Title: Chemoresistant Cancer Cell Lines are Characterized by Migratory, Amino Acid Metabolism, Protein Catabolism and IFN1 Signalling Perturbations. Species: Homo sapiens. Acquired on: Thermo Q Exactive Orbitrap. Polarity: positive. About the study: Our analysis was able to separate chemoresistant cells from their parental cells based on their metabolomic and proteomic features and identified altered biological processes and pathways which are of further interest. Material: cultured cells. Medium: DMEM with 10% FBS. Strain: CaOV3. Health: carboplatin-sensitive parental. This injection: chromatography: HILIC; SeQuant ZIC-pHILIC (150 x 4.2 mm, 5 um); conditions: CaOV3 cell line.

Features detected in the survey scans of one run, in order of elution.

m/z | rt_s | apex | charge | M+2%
340.830 | 1038 | 2.2e6 | - | -
238.876 | 1038 | 1.7e6 | - | -
676.656 | 1038 | 1.5e6 | - | -
740.655 | 1038 | 1.2e6 | - | -
338.832 | 1039 | 6.6e6 | - | -
96.928 | 1039 | 5.5e6 | - | -
438.788 | 1039 | 5.3e6 | - | -
540.744 | 1039 | 2.1e6 | - | -
176.869 | 1039 | 1.5e6 | - | -
375.114 | 1040 | 1.5e6 | - | -
618.325 | 1040 | 1.1e6 | - | -
478.743 | 1041 | 1.8e6 | - | -
298.570 | 1041 | 1.4e6 | - | -
678.654 | 1041 | 1.1e6 | - | -
705.937 | 1042 | 1.1e6 | - | -
618.073 | 1042 | 1.1e6 | - | -
764.982 | 1043 | 2.1e6 | 1 | 56
484.117 | 1043 | 1.9e6 | 1 | -
689.070 | 1044 | 6.2e6 | - | -
713.027 | 1044 | 1.3e6 | - | -
727.026 | 1045 | 4.1e6 | 1 | 40
476.744 | 1045 | 4.1e6 | - | -
316.785 | 1045 | 2.9e6 | - | -
691.069 | 1045 | 1.8e6 | - | -
675.071 | 1045 | 1.6e6 | 1 | 75
802.938 | 1045 | 1.1e6 | 1 | 49
618.199 | 1045 | 9.4e5 | - | -
538.745 | 1046 | 3.7e6 | - | -
215.007 | 1046 | 1.5e6 | - | -
388.110 | 1047 | 5.3e6 | - | -
265.131 | 1047 | 4.3e6 | - | -
690.073 | 1047 | 1.7e6 | - | -
308.584 | 1047 | 1.5e6 | - | -
177.051 | 1047 | 1.3e6 | - | -
414.743 | 1048 | 1.9e6 | - | -
706.081 | 1049 | 9.9e5 | - | -
232.058 | 1050 | 2.1e6 | - | -
379.104 | 1050 | 1.5e6 | - | -
838.612 | 1050 | 1.2e6 | - | -
746.098 | 1050 | 1.1e6 | - | -
